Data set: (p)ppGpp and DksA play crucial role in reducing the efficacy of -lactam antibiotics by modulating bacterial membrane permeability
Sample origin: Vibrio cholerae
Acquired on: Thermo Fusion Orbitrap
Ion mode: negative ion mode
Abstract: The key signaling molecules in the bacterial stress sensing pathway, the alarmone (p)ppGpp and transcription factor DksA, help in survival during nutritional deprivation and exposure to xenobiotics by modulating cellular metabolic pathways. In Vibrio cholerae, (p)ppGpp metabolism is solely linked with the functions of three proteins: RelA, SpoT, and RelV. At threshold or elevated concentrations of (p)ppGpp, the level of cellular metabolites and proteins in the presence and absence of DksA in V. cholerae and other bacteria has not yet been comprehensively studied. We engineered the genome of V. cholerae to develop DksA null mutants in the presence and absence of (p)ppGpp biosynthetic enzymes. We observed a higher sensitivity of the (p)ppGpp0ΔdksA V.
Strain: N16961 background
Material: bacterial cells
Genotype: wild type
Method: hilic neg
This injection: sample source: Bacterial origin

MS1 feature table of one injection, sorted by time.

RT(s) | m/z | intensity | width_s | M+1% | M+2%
290 | 689.722 | 1.0e4 | 28 | - | -
290 | 691.719 | 9.4e3 | 28 | - | -
290 | 516.268 | 9.2e3 | 14 | - | -
290 | 395.988 | 8.3e3 | 12 | - | -
290 | 415.220 | 7.7e3 | 7 | - | -
290 | 161.009 | 7.0e3 | 34 | - | -
290 | 136.863 | 6.7e3 | 53 | - | -
290 | 449.953 | 5.9e3 | 16 | - | -
290 | 187.061 | 5.2e3 | 9 | - | -
290 | 178.037 | 5.1e3 | 12 | - | -
292 | 467.924 | 2.7e4 | 30 | - | -
292 | 507.877 | 8.4e3 | 28 | - | -
292 | 615.789 | 7.7e3 | 30 | - | -
292 | 357.021 | 7.0e3 | 25 | - | -
292 | 135.031 | 6.7e3 | 68 | - | -
292 | 175.072 | 6.7e3 | 11 | - | -
292 | 173.045 | 6.4e3 | 14 | - | -
292 | 159.103 | 5.9e3 | 18 | - | -
292 | 413.976 | 5.6e3 | 27 | - | -
292 | 169.877 | 5.4e3 | 27 | - | -
294 | 187.072 | 4.4e4 | 11 | - | -
294 | 380.062 | 3.5e4 | 30 | 13 | -
294 | 505.880 | 1.7e4 | 30 | - | -
294 | 429.950 | 1.6e4 | 32 | - | -
294 | 382.139 | 9.0e3 | 19 | - | -
294 | 444.799 | 6.0e3 | 14 | - | -
296 | 391.994 | 4.0e4 | 32 | 18 | 72
296 | 155.866 | 2.9e4 | 59 | - | -
296 | 484.557 | 2.8e4 | 29 | - | -
296 | 242.790 | 2.1e4 | 34 | - | -
296 | 284.971 | 1.7e4 | 11 | - | -
296 | 688.384 | 1.4e4 | 32 | - | -
296 | 614.451 | 1.4e4 | 29 | - | -
296 | 468.583 | 1.3e4 | 13 | - | -
296 | 541.856 | 1.2e4 | 27 | - | -
296 | 221.022 | 1.1e4 | 9 | - | -
296 | 298.931 | 1.1e4 | 14 | - | -
296 | 186.829 | 1.0e4 | 80 | - | -
296 | 708.352 | 1.0e4 | 27 | - | -
296 | 219.845 | 9.0e3 | 25 | - | -
296 | 412.621 | 8.1e3 | 11 | - | -
296 | 470.580 | 7.6e3 | 20 | - | -
296 | 674.407 | 7.4e3 | 25 | - | -
296 | 612.454 | 7.4e3 | 27 | - | -
296 | 598.477 | 6.9e3 | 20 | - | -
296 | 207.028 | 6.9e3 | 11 | - | -
296 | 673.748 | 6.2e3 | 9 | - | -
296 | 992.104 | 5.9e3 | 29 | - | -
296 | 970.138 | 5.5e3 | 16 | - | -
297 | 256.767 | 5.7e4 | 57 | - | -
297 | 267.074 | 4.8e4 | 7 | - | -
297 | 330.700 | 4.7e4 | 32 | - | -
297 | 220.971 | 4.6e4 | 27 | - | -
297 | 153.868 | 4.3e4 | 59 | - | -
297 | 316.723 | 4.2e4 | 34 | - | -
297 | 260.761 | 4.0e4 | 37 | - | -
297 | 155.010 | 3.8e4 | 14 | - | -
297 | 406.630 | 3.3e4 | 29 | - | -
297 | 204.034 | 3.3e4 | 12 | - | -
297 | 482.559 | 3.3e4 | 30 | - | -
297 | 112.896 | 3.3e4 | 73 | - | -
297 | 223.001 | 3.2e4 | 16 | - | -
297 | 182.834 | 3.2e4 | 80 | - | -
297 | 336.692 | 3.1e4 | 34 | - | -
297 | 480.562 | 3.1e4 | 27 | - | -
297 | 408.627 | 3.1e4 | 29 | - | -
297 | 173.057 | 3.0e4 | 11 | - | -
297 | 318.720 | 2.8e4 | 32 | - | -
297 | 296.934 | 2.4e4 | 16 | - | -
297 | 314.726 | 2.4e4 | 27 | - | -
297 | 540.518 | 2.1e4 | 18 | - | -
297 | 390.655 | 2.0e4 | 29 | - | -
297 | 466.585 | 1.8e4 | 25 | - | -
297 | 410.624 | 1.8e4 | 29 | - | -
297 | 706.355 | 1.7e4 | 27 | - | -
297 | 222.968 | 1.6e4 | 29 | - | -
297 | 404.632 | 1.6e4 | 27 | - | -
297 | 632.422 | 1.6e4 | 25 | - | -
297 | 554.495 | 1.5e4 | 32 | - | -
297 | 616.448 | 1.5e4 | 21 | - | -
297 | 630.425 | 1.5e4 | 23 | - | -
297 | 392.653 | 1.5e4 | 29 | - | -
297 | 370.867 | 1.5e4 | 12 | - | -
297 | 538.521 | 1.4e4 | 12 | - | -
297 | 240.793 | 1.4e4 | 29 | - | -
297 | 158.847 | 1.4e4 | 27 | - | -
297 | 690.381 | 1.3e4 | 30 | - | -
297 | 692.378 | 1.3e4 | 25 | - | -
297 | 258.978 | 1.3e4 | 16 | - | -
297 | 160.844 | 1.3e4 | 32 | - | -
297 | 542.515 | 1.3e4 | 29 | - | -
297 | 262.759 | 1.2e4 | 68 | - | -
297 | 329.153 | 1.1e4 | 30 | - | -
297 | 478.565 | 1.1e4 | 27 | - | -
297 | 320.717 | 1.1e4 | 34 | - | -
297 | 686.387 | 1.0e4 | 27 | - | -
297 | 126.056 | 9.8e3 | 12 | - | -
297 | 244.788 | 9.3e3 | 53 | - | -
297 | 986.112 | 9.1e3 | 23 | - | -
297 | 300.749 | 8.9e3 | 55 | - | -
297 | 702.360 | 8.2e3 | 32 | - | -
297 | 163.839 | 7.6e3 | 25 | - | -
297 | 166.860 | 7.4e3 | 75 | - | -
297 | 694.376 | 7.3e3 | 20 | - | -
297 | 302.746 | 6.4e3 | 20 | - | -
297 | 388.658 | 6.3e3 | 21 | - | -
297 | 972.135 | 6.1e3 | 25 | - | -
297 | 473.218 | 5.7e3 | 57 | - | -
297 | 762.316 | 5.4e3 | 14 | - | -
299 | 372.864 | 1.1e4 | 14 | - | -
299 | 446.797 | 9.5e3 | 12 | - | -
299 | 95.025 | 7.2e3 | 16 | - | -
299 | 354.893 | 6.6e3 | 12 | - | -
299 | 520.729 | 5.7e3 | 11 | - | -
299 | 356.890 | 5.3e3 | 9 | - | -
299 | 241.990 | 5.0e3 | 9 | - | -
301 | 145.050 | 2.4e4 | 14 | - | -
301 | 201.124 | 1.3e4 | 7 | - | -
301 | 274.141 | 9.5e3 | 12 | - | -
301 | 217.035 | 8.5e3 | 27 | - | -
301 | 72.009 | 5.2e3 | 9 | - | -
303 | 259.816 | 2.5e4 | 25 | - | -
303 | 121.944 | 9.3e3 | 32 | - | -
303 | 544.513 | 9.0e3 | 48 | - | -
303 | 225.186 | 5.4e3 | 37 | - | -
305 | 149.047 | 9.5e3 | 18 | - | -
305 | 394.650 | 7.5e3 | 53 | - | -
305 | 327.095 | 6.5e3 | 21 | - | -
305 | 676.404 | 5.9e3 | 11 | - | -
305 | 258.819 | 5.7e3 | 13 | - | -
305 | 104.954 | 5.3e3 | 37 | - | -
306 | 143.915 | 1.1e4 | 16 | - | -
306 | 300.869 | 1.0e4 | 36 | - | -
306 | 388.664 | 9.9e3 | 12 | - | -
306 | 325.116 | 8.7e3 | 27 | - | -
306 | 672.410 | 8.1e3 | 50 | - | -
306 | 266.796 | 7.8e3 | 9 | - | -
306 | 158.127 | 6.2e3 | 85 | - | -
306 | 124.040 | 5.7e3 | 30 | - | -
306 | 984.115 | 5.4e3 | 20 | - | -
308 | 96.970 | 4.7e4 | 37 | - | -
308 | 215.067 | 4.4e4 | 7 | - | -
308 | 311.100 | 3.3e4 | 20 | 15 | -
308 | 127.040 | 2.9e4 | 11 | - | -
308 | 119.947 | 2.7e4 | 30 | - | -
308 | 171.030 | 2.3e4 | 11 | - | -
308 | 310.994 | 1.4e4 | 34 | - | -
308 | 206.002 | 1.1e4 | 20 | - | -
308 | 290.841 | 9.5e3 | 30 | - | -
308 | 210.932 | 7.1e3 | 21 | - | -
308 | 316.728 | 6.8e3 | 25 | - | -
308 | 166.833 | 6.4e3 | 37 | - | -
308 | 177.845 | 6.3e3 | 37 | - | -
308 | 276.825 | 6.2e3 | 9 | - | -
308 | 213.880 | 6.1e3 | 21 | - | -
308 | 162.940 | 6.0e3 | 27 | - | -
308 | 366.771 | 5.6e3 | 27 | - | -
310 | 94.925 | 6.0e4 | 37 | - | -
310 | 261.055 | 5.7e4 | 13 | 12 | -
310 | 91.004 | 2.6e4 | 121 | - | -
310 | 217.119 | 2.2e4 | 9 | - | -
310 | 102.957 | 1.4e4 | 37 | - | -
310 | 246.021 | 1.2e4 | 23 | - | -
310 | 261.893 | 1.2e4 | 18 | - | -
310 | 208.935 | 1.1e4 | 23 | - | -
310 | 347.077 | 1.0e4 | 27 | - | -
310 | 263.890 | 8.4e3 | 32 | - | -
310 | 292.838 | 7.4e3 | 87 | - | -
310 | 168.914 | 7.0e3 | 53 | - | -
310 | 209.067 | 7.0e3 | 16 | - | -
310 | 299.011 | 6.5e3 | 13 | - | -
310 | 298.757 | 6.1e3 | 37 | - | -
310 | 278.822 | 5.7e3 | 11 | - | -
310 | 157.863 | 5.1e3 | 41 | - | -
310 | 375.070 | 5.0e3 | 18 | - | -
312 | 258.146 | 2.0e4 | 9 | - | -
312 | 227.140 | 1.8e4 | 7 | - | -
312 | 247.041 | 1.1e4 | 21 | - | -
312 | 96.922 | 9.0e3 | 57 | - | -
312 | 227.033 | 7.7e3 | 41 | - | -
312 | 223.974 | 7.7e3 | 20 | - | -
312 | 298.177 | 6.4e3 | 14 | - | -
312 | 153.030 | 6.2e3 | 16 | - | -
312 | 372.690 | 5.6e3 | 27 | - | -
314 | 221.976 | 2.2e4 | 21 | - | -
314 | 174.959 | 1.1e4 | 9 | - | -
314 | 232.005 | 9.6e3 | 20 | - | -
314 | 219.855 | 7.1e3 | 25 | - | -
314 | 179.842 | 5.8e3 | 25 | - | -
314 | 745.503 | 5.5e3 | 19 | - | -
314 | 218.960 | 5.1e3 | 51 | - | -
315 | 172.962 | 3.6e4 | 11 | - | -
315 | 275.845 | 3.5e4 | 11 | - | -
315 | 277.842 | 2.8e4 | 11 | - | -
315 | 190.933 | 2.5e4 | 11 | - | -
315 | 232.975 | 2.4e4 | 73 | - | -
315 | 268.971 | 2.3e4 | 9 | - | -
315 | 262.869 | 2.1e4 | 11 | - | -
315 | 264.866 | 1.4e4 | 9 | - | -
315 | 300.825 | 1.3e4 | 9 | - | -
